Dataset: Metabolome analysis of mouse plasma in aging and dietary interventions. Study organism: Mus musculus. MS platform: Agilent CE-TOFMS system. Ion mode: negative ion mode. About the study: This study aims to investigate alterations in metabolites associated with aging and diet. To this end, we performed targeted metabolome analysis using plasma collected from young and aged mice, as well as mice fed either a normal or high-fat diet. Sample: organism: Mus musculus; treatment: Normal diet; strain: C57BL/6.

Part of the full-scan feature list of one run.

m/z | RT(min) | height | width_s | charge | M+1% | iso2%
60.854 | 14.04 | 2.8e3 | 6 | - | - | -
60.646 | 14.06 | 3.4e3 | 5 | - | - | -
123.990 | 14.06 | 1.8e3 | 14 | - | - | -
60.909 | 14.07 | 2.7e3 | 5 | - | - | -
61.118 | 14.08 | 3.0e3 | 8 | - | - | -
91.034 | 14.08 | 2.1e3 | 8 | - | - | -
59.887 | 14.09 | 8.6e3 | 7 | - | - | -
60.360 | 14.09 | 5.3e3 | 5 | - | - | -
92.314 | 14.09 | 2.9e3 | 5 | - | - | -
137.044 | 14.11 | 1.6e3 | 3 | - | - | -
61.769 | 14.11 | 1.5e3 | 7 | - | - | -
118.781 | 14.12 | 1.7e3 | 5 | - | - | -
61.815 | 14.12 | 1.5e3 | 7 | - | - | -
61.172 | 14.13 | 2.5e3 | 5 | - | - | -
61.655 | 14.13 | 1.8e3 | 5 | - | - | -
121.894 | 14.14 | 1.5e3 | 6 | - | - | -
59.983 | 14.15 | 1.3e4 | 5 | - | - | -
120.587 | 14.15 | 3.9e3 | 5 | - | - | -
61.345 | 14.16 | 2.1e3 | 3 | - | - | -
118.148 | 14.16 | 2.1e3 | 9 | - | - | -
137.048 | 14.16 | 1.7e3 | 6 | - | - | -
60.279 | 14.17 | 5.7e3 | 7 | - | - | -
118.261 | 14.17 | 2.2e3 | 6 | - | - | -
121.278 | 14.18 | 2.4e3 | 3 | - | - | -
118.110 | 14.18 | 2.2e3 | 9 | - | - | -
61.742 | 14.18 | 1.6e3 | 4 | - | - | -
120.357 | 14.19 | 5.3e3 | 7 | - | - | -
92.191 | 14.21 | 3.6e3 | 7 | - | - | -
120.760 | 14.21 | 3.2e3 | 7 | - | - | -
60.845 | 14.21 | 3.0e3 | 4 | - | - | -
92.219 | 14.22 | 3.5e3 | 9 | - | - | -
121.330 | 14.22 | 2.2e3 | 5 | - | - | -
106.022 | 14.22 | 1.8e3 | 29 | - | - | -
121.791 | 14.23 | 1.7e3 | 10 | - | - | -
123.994 | 14.24 | 2.0e3 | 5 | - | - | -
60.148 | 14.25 | 7.4e3 | 5 | - | - | -
120.792 | 14.25 | 3.1e3 | 7 | - | - | -
134.047 | 14.25 | 2.0e3 | 5 | - | - | -
153.020 | 14.25 | 1.7e3 | 9 | - | - | -
60.093 | 14.26 | 1.1e4 | 49 | - | - | -
60.121 | 14.26 | 9.4e3 | 5 | - | - | -
60.464 | 14.26 | 4.3e3 | 11 | - | - | -
61.090 | 14.26 | 3.6e3 | 13 | - | - | -
61.108 | 14.27 | 3.0e3 | 7 | - | - | -
124.035 | 14.27 | 1.8e3 | 9 | - | - | -
59.979 | 14.28 | 1.3e4 | 6 | - | - | -
60.790 | 14.31 | 3.1e3 | 9 | - | - | -
194.989 | 14.31 | 1.5e3 | 20 | - | - | -
92.448 | 14.32 | 2.0e3 | 4 | - | - | -
118.933 | 14.32 | 1.8e3 | 7 | - | - | -
58.972 | 14.33 | 4.7e3 | 7 | - | - | -
58.687 | 14.33 | 4.2e3 | 6 | - | - | -
118.615 | 14.33 | 2.0e3 | 6 | - | - | -
137.036 | 14.33 | 2.0e3 | 10 | - | - | -
61.811 | 14.33 | 1.5e3 | 5 | - | - | -
120.843 | 14.34 | 3.1e3 | 3 | - | - | -
121.137 | 14.35 | 3.1e3 | 5 | - | - | -
61.218 | 14.35 | 2.4e3 | 8 | - | - | -
118.927 | 14.35 | 1.9e3 | 6 | - | - | -
59.983 | 14.36 | 1.3e4 | 10 | - | - | -
92.133 | 14.36 | 8.6e3 | 9 | - | - | -
92.347 | 14.36 | 2.7e3 | 3 | - | - | -
60.166 | 14.38 | 7.4e3 | 65 | - | - | -
121.753 | 14.38 | 1.5e3 | 6 | - | - | -
61.838 | 14.39 | 1.5e3 | 4 | - | - | -
62.028 | 14.43 | 2.2e3 | 4 | - | - | -
120.210 | 14.44 | 7.9e3 | 11 | - | - | -
120.377 | 14.44 | 5.1e3 | 7 | - | - | -
60.460 | 14.44 | 4.3e3 | 5 | - | - | -
118.964 | 14.44 | 1.8e3 | 5 | - | - | -
119.650 | 14.45 | 1.4e4 | 10 | - | - | -
58.847 | 14.45 | 4.3e3 | 4 | - | - | -
121.343 | 14.45 | 2.1e3 | 8 | - | - | -
119.810 | 14.46 | 9.5e3 | 4 | - | - | -
60.121 | 14.47 | 9.5e3 | 8 | - | - | -
60.605 | 14.47 | 3.9e3 | 5 | - | - | -
682.023 | 14.47 | 1.8e3 | 110 | - | - | -
61.482 | 14.47 | 1.8e3 | 9 | - | - | -
120.645 | 14.48 | 3.6e3 | 7 | - | - | -
94.018 | 14.48 | 3.2e3 | 6 | - | - | -
60.845 | 14.50 | 2.9e3 | 9 | - | - | -
123.993 | 14.50 | 2.0e3 | 25 | - | - | -
152.060 | 14.50 | 1.7e3 | 41 | - | - | -
61.829 | 14.50 | 1.5e3 | 4 | - | - | -
60.184 | 14.51 | 7.1e3 | 42 | - | - | -
92.537 | 14.51 | 1.5e3 | 5 | - | - | -
60.148 | 14.52 | 7.6e3 | 7 | - | - | -
60.320 | 14.52 | 5.4e3 | 6 | - | - | -
120.716 | 14.52 | 3.4e3 | 7 | - | - | -
194.989 | 14.53 | 1.6e3 | 7 | - | - | -
115.038 | 14.54 | 2.4e3 | 12 | - | - | -
121.933 | 14.55 | 1.5e3 | 7 | - | - | -
58.678 | 14.57 | 4.0e3 | 5 | - | - | -
120.639 | 14.57 | 3.7e3 | 7 | - | - | -
124.040 | 14.57 | 1.7e3 | 5 | - | - | -
60.338 | 14.58 | 5.5e3 | 5 | - | - | -
137.048 | 14.58 | 1.8e3 | 23 | - | - | -
118.870 | 14.58 | 1.6e3 | 5 | - | - | -
61.957 | 14.58 | 1.5e3 | 7 | - | - | -
60.256 | 14.60 | 6.0e3 | 4 | - | - | -
